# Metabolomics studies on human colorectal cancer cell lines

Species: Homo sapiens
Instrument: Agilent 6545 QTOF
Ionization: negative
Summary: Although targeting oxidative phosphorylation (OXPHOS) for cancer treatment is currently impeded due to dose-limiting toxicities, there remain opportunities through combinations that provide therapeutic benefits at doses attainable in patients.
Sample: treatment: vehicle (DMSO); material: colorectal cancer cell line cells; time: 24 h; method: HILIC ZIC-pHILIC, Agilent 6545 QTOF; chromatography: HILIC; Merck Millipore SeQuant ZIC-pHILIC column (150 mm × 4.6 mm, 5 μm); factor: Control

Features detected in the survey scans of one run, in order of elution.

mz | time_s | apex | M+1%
326.851 | 1312 | 2.8e3 | -
135.971 | 1313 | 2.5e3 | -
188.998 | 1313 | 3.2e3 | -
331.000 | 1313 | 2.1e3 | -
255.235 | 1319 | 2.2e3 | -
188.981 | 1320 | 5.9e3 | -
204.913 | 1320 | 5.8e3 | -
204.930 | 1320 | 2.9e3 | -
234.923 | 1320 | 4.1e3 | -
174.971 | 1322 | 6.5e3 | -
138.955 | 1322 | 2.5e3 | -
128.035 | 1322 | 2.2e3 | -
100.946 | 1322 | 2.1e3 | -
310.922 | 1324 | 2.4e3 | -
283.264 | 1325 | 2.2e3 | -
337.926 | 1325 | 2.0e3 | -
120.053 | 1326 | 4.5e3 | -
156.960 | 1326 | 3.9e3 | -
244.905 | 1326 | 3.2e3 | -
294.894 | 1326 | 2.1e3 | -
293.890 | 1328 | 2.3e3 | -
194.937 | 1328 | 2.0e3 | -
331.000 | 1329 | 2.2e3 | -
352.097 | 1330 | 4.9e3 | -
257.930 | 1330 | 2.6e3 | -
234.922 | 1333 | 4.8e3 | -
138.956 | 1333 | 2.2e3 | -
115.934 | 1335 | 3.3e3 | -
197.975 | 1335 | 2.5e3 | -
417.095 | 1336 | 5.1e3 | -
344.978 | 1336 | 2.9e3 | -
234.939 | 1336 | 2.8e3 | -
293.175 | 1336 | 2.5e3 | -
603.987 | 1336 | 2.4e3 | -
337.906 | 1336 | 4.0e3 | -
137.988 | 1336 | 2.2e3 | -
435.087 | 1337 | 2.4e3 | -
245.917 | 1337 | 2.0e3 | -
176.896 | 1340 | 1.9e3 | -
195.906 | 1341 | 2.2e3 | -
257.932 | 1342 | 2.0e3 | -
96.960 | 1343 | 2.5e3 | -
231.005 | 1344 | 2.1e3 | -
257.925 | 1345 | 2.6e3 | -
128.035 | 1345 | 2.3e3 | -
326.030 | 1345 | 2.2e3 | -
313.951 | 1345 | 3.5e3 | -
270.938 | 1345 | 2.3e3 | -
242.980 | 1345 | 2.2e3 | -
258.940 | 1347 | 4.4e3 | -
352.097 | 1349 | 6.3e3 | -
115.921 | 1349 | 5.6e3 | -
163.987 | 1351 | 2.3e3 | -
139.014 | 1353 | 2.3e3 | -
560.899 | 1354 | 2.0e3 | -
417.095 | 1355 | 6.1e3 | -
234.925 | 1356 | 6.6e3 | -
116.942 | 1356 | 3.4e3 | -
130.993 | 1357 | 2.6e3 | -
394.998 | 1357 | 2.2e3 | -
418.099 | 1357 | 2.2e3 | -
188.939 | 1358 | 4.1e3 | -
210.990 | 1358 | 2.3e3 | -
258.940 | 1359 | 4.8e3 | -
239.158 | 1359 | 2.7e3 | -
257.928 | 1359 | 2.2e3 | -
138.986 | 1360 | 5.7e3 | -
313.951 | 1361 | 3.1e3 | -
189.032 | 1361 | 2.5e3 | -
326.031 | 1361 | 2.2e3 | -
289.950 | 1361 | 2.0e3 | -
78.978 | 1362 | 2.9e3 | -
139.013 | 1364 | 2.0e3 | -
257.924 | 1365 | 2.5e3 | -
281.002 | 1365 | 2.1e3 | -
199.955 | 1366 | 2.2e3 | -
139.001 | 1366 | 2.6e3 | -
234.924 | 1367 | 6.2e3 | -
417.094 | 1368 | 6.8e3 | -
88.988 | 1368 | 3.2e3 | -
191.036 | 1369 | 2.1e3 | -
288.949 | 1370 | 9.4e3 | -
288.969 | 1370 | 5.0e3 | -
293.175 | 1370 | 2.5e3 | -
238.978 | 1370 | 3.4e3 | -
435.105 | 1372 | 2.3e3 | -
311.168 | 1373 | 2.2e3 | -
165.018 | 1374 | 2.3e3 | -
444.996 | 1374 | 2.3e3 | -
259.922 | 1374 | 2.1e3 | -
313.951 | 1375 | 4.2e3 | -
310.876 | 1375 | 2.3e3 | -
312.900 | 1375 | 2.0e3 | -
603.985 | 1376 | 2.8e3 | -
188.955 | 1376 | 2.2e3 | -
325.183 | 1376 | 2.1e3 | -
120.053 | 1377 | 4.9e3 | -
214.914 | 1377 | 3.4e3 | -
257.925 | 1377 | 2.2e3 | -
128.022 | 1378 | 3.0e3 | -
370.868 | 1378 | 2.7e3 | -
188.052 | 1378 | 2.0e3 | -
352.097 | 1379 | 5.7e3 | -
178.911 | 1379 | 2.0e3 | -
77.970 | 1380 | 5.5e3 | -
233.020 | 1380 | 2.7e3 | -
310.922 | 1380 | 4.5e3 | -
287.952 | 1381 | 2.8e3 | -
394.997 | 1381 | 2.4e3 | -
228.931 | 1382 | 3.0e3 | -
603.985 | 1382 | 2.6e3 | -
139.013 | 1382 | 2.1e3 | -
198.971 | 1382 | 6.7e3 | -
257.928 | 1382 | 2.5e3 | -
267.160 | 1383 | 2.2e3 | -
350.868 | 1383 | 2.1e3 | -
120.053 | 1384 | 5.2e3 | -
242.961 | 1384 | 4.2e3 | 19
366.926 | 1384 | 2.6e3 | -
311.901 | 1386 | 2.2e3 | -
416.088 | 1387 | 3.1e3 | -
417.095 | 1387 | 6.8e3 | -
214.915 | 1387 | 3.1e3 | -
313.930 | 1390 | 7.8e3 | -
418.100 | 1390 | 2.4e3 | -
234.922 | 1391 | 7.2e3 | -
293.891 | 1391 | 4.0e3 | -
234.940 | 1391 | 3.9e3 | -
132.923 | 1391 | 3.7e3 | -
132.938 | 1391 | 2.2e3 | -
189.032 | 1391 | 2.3e3 | -
139.013 | 1392 | 2.5e3 | -
255.232 | 1392 | 2.0e3 | -
122.968 | 1393 | 4.8e3 | -
242.979 | 1393 | 2.2e3 | -
233.942 | 1393 | 4.8e3 | -
233.924 | 1394 | 8.5e3 | -
196.921 | 1394 | 2.5e3 | -
156.947 | 1395 | 9.0e3 | -
78.968 | 1395 | 4.8e3 | -
353.078 | 1395 | 3.1e3 | -
210.972 | 1395 | 4.1e3 | -
435.107 | 1396 | 2.4e3 | -
122.983 | 1398 | 3.0e3 | -
257.924 | 1399 | 2.5e3 | -
144.991 | 1399 | 2.0e3 | -
137.936 | 1399 | 3.6e3 | -
391.907 | 1399 | 3.5e3 | -
293.911 | 1399 | 2.3e3 | -
137.951 | 1399 | 2.2e3 | -
391.929 | 1399 | 2.2e3 | -
444.994 | 1399 | 2.1e3 | -
417.095 | 1401 | 6.6e3 | -
326.033 | 1401 | 2.7e3 | -
310.902 | 1402 | 8.8e3 | -
310.922 | 1403 | 4.2e3 | -
294.899 | 1403 | 3.5e3 | -
139.014 | 1404 | 2.3e3 | -
257.930 | 1404 | 2.2e3 | -
137.987 | 1405 | 2.7e3 | -
292.911 | 1405 | 8.4e3 | 24
155.962 | 1405 | 7.5e3 | -
92.026 | 1405 | 2.1e3 | -
147.029 | 1405 | 2.1e3 | -
469.943 | 1406 | 2.6e3 | -
234.941 | 1407 | 3.3e3 | -
156.959 | 1407 | 4.9e3 | -
234.924 | 1408 | 6.2e3 | -
239.158 | 1408 | 2.4e3 | -
139.999 | 1409 | 2.0e3 | -
242.980 | 1410 | 2.0e3 | -
170.997 | 1410 | 2.7e3 | -
259.921 | 1411 | 2.2e3 | -
214.914 | 1412 | 3.7e3 | -
196.921 | 1412 | 3.4e3 | -
118.926 | 1412 | 1.9e3 | -
274.882 | 1413 | 3.3e3 | -
96.990 | 1414 | 5.3e3 | -
313.951 | 1414 | 3.2e3 | -
214.932 | 1414 | 2.2e3 | -
133.014 | 1414 | 2.1e3 | -
234.925 | 1415 | 6.1e3 | -
138.941 | 1415 | 3.0e3 | -
417.095 | 1416 | 6.7e3 | -
352.097 | 1416 | 3.9e3 | -
326.029 | 1416 | 2.1e3 | -
177.912 | 1418 | 2.1e3 | -
78.977 | 1419 | 2.9e3 | -
603.986 | 1419 | 2.3e3 | -
234.923 | 1420 | 6.0e3 | -
293.911 | 1420 | 2.0e3 | -
310.922 | 1421 | 3.6e3 | -
370.871 | 1422 | 2.1e3 | -
310.875 | 1422 | 2.0e3 | -
234.941 | 1424 | 3.2e3 | -
223.170 | 1424 | 2.6e3 | -
302.928 | 1424 | 2.2e3 | -
244.905 | 1424 | 2.2e3 | -
336.898 | 1425 | 4.0e3 | -
138.940 | 1426 | 2.9e3 | -
